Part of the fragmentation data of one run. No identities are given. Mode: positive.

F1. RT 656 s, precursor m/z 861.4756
m/z: 861.4749 605.2341 858.2070 226.9533 858.5768 802.5413 583.2409 745.4714
I(rel): 100 8 8 7 6 5 4 4

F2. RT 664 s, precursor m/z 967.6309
m/z: 967.6309 777.5462
I(rel): 100 3

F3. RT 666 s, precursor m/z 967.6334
m/z: 967.6309 777.5513 778.5582 683.3613 803.5635 799.5480
I(rel): 100 16 7 5 3 3

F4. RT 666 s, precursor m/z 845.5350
m/z: 777.5492 778.5498 779.5542 780.5558 521.3118 497.3158
I(rel): 100 62 14 6 4 4

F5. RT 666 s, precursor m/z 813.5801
m/z: 813.5845 337.2792 743.4585 745.4647 216.9269
I(rel): 100 6 5 5 5

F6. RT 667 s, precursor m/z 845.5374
m/z: 777.5496 778.5520 779.5563 521.3110
I(rel): 100 54 18 5

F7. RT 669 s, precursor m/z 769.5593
m/z: 769.5620 226.9521 195.0027 200.9531 216.9237 158.9632 317.8821 767.4563 637.4767 644.4531 489.2234
I(rel): 100 8 4 4 4 4 3 3 3 3 3

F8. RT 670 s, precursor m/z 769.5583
m/z: 769.5602 216.9220 226.9527 767.4652 158.9655 637.4706 643.4589 325.2123 195.0026 638.4820
I(rel): 100 11 8 8 7 7 7 6 5 4

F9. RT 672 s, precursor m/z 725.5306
m/z: 725.5315 597.4858 723.4896 148.9966 226.9542 158.9637 216.9241 575.4976 598.4824 467.2484 722.4800 599.5046 596.4920
I(rel): 100 18 14 13 9 7 6 5 5 4 4 3 3

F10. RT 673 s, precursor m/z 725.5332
m/z: 725.5341 597.4871 148.9989 723.4938 575.4999 216.9255 596.4750 685.4321 603.5350 722.4709 295.8953 158.9658 121.1022 226.9528
I(rel): 100 16 15 12 8 6 6 6 6 5 5 5 4 4

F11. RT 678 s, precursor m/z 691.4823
m/z: 691.4814 148.9981 216.9238 317.8761 689.4628 226.9535 167.0099 584.4943 295.8991 158.9655 195.9739 583.4860
I(rel): 100 48 9 9 8 7 7 5 5 5 4 4

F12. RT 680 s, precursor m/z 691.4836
m/z: 691.4824 148.9980 583.4863 284.1199 584.4841 216.9271 167.0094 226.9544 565.4739 295.8978 566.4852 158.9651 296.8970
I(rel): 100 57 8 5 5 4 4 3 3 3 3 2 2

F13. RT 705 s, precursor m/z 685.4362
m/z: 685.4354 683.5254
I(rel): 100 1

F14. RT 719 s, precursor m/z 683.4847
m/z: 615.4956 616.5005 559.5178 617.5058 295.8966 90.9773 195.9691 616.5878 216.9247 226.9507 368.9543
I(rel): 100 60 13 12 12 8 7 6 6 5 5

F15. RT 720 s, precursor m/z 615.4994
m/z: 615.4964 337.2746 559.5120
I(rel): 100 10 8

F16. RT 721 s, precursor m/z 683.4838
m/z: 615.4973 616.4996 617.5085
I(rel): 100 43 8

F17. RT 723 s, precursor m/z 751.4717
m/z: 615.4973 616.5037 226.9579 617.5019 359.2465 90.9778 544.9180 751.4615
I(rel): 100 33 6 6 5 5 5 5

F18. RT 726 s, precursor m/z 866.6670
m/z: 866.6747 863.4933 226.9509 864.5012 264.0698 559.5137 266.0862
I(rel): 100 17 10 8 8 6 5

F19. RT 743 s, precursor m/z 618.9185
m/z: 540.0077 615.5837 477.9927 475.9915 393.9691 558.0170 413.9783 415.9717 455.9932 616.5857
I(rel): 100 41 33 32 30 29 21 20 19 13

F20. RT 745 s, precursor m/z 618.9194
m/z: 540.0059 558.0175 615.5804 477.9964 616.5822 351.9624 393.9735 475.9900 455.9869 413.9810 368.9502 494.0068 263.9515 408.9451
I(rel): 100 46 32 32 30 22 19 17 15 14 14 13 13 13

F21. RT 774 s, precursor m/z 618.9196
m/z: 540.0064 477.9882 475.9961 558.0148 455.9910 616.5816 615.5845 393.9680 413.9764 226.9516
I(rel): 100 57 41 39 32 27 27 23 17 14

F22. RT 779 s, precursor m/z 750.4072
m/z: 709.3797 710.3823 711.3788 712.3834 747.4895 148.9969 625.5118 748.4857 713.3878
I(rel): 100 56 50 21 16 12 7 6 5

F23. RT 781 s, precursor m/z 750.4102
m/z: 709.3806 711.3801 710.3842 148.9974 712.3812 747.4906 226.9535 625.5247 693.3594 748.4861 295.8927 216.9268 746.4767 603.5344
I(rel): 100 56 51 18 18 16 9 8 6 6 4 4 4 4

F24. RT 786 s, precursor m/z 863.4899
m/z: 863.4889 861.4761 583.2541 607.2590 226.9517 216.9198 270.9797
I(rel): 100 32 14 10 9 4 3

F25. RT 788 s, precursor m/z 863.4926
m/z: 863.4899 861.4763 583.2504 226.9525 607.2560 605.2375 216.9238 158.9655 420.8807 200.9522 791.4819 584.2551 456.8405 792.4957
I(rel): 100 56 16 9 8 7 6 5 4 4 4 3 3 3

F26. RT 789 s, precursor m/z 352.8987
m/z: 230.1410 148.0869 124.0877 231.1431 270.0630 149.0913 90.9768 213.1151 189.1177 254.1336 172.0910
I(rel): 100 60 14 11 10 6 6 6 5 4 4

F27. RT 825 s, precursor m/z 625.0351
m/z: 622.0294 623.0320 540.0062 477.9907 558.0167
I(rel): 100 18 12 4 4

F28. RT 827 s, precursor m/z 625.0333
m/z: 622.0287 623.0317 540.0059 477.9887 558.0180
I(rel): 100 18 12 5 4

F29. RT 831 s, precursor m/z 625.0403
m/z: 622.0289 623.0319 540.0059 477.9897
I(rel): 100 18 13 5

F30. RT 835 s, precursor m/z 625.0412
m/z: 622.0291 623.0326 540.0063 477.9898 558.0170
I(rel): 100 19 12 5 5

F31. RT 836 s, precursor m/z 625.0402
m/z: 622.0294 623.0321 540.0064 477.9900 558.0169
I(rel): 100 19 13 5 5

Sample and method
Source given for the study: food metagenome
Acquired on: maXis
Study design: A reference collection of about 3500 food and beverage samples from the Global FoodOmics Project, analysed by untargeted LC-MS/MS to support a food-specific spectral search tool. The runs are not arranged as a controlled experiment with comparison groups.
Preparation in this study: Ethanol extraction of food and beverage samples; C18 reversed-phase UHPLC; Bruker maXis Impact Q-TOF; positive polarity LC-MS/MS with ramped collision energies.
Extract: ethanol
Material: food and beverage
Method: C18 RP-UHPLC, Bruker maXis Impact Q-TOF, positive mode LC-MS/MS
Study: Global Foodomics dataset 3500
Keywords: food
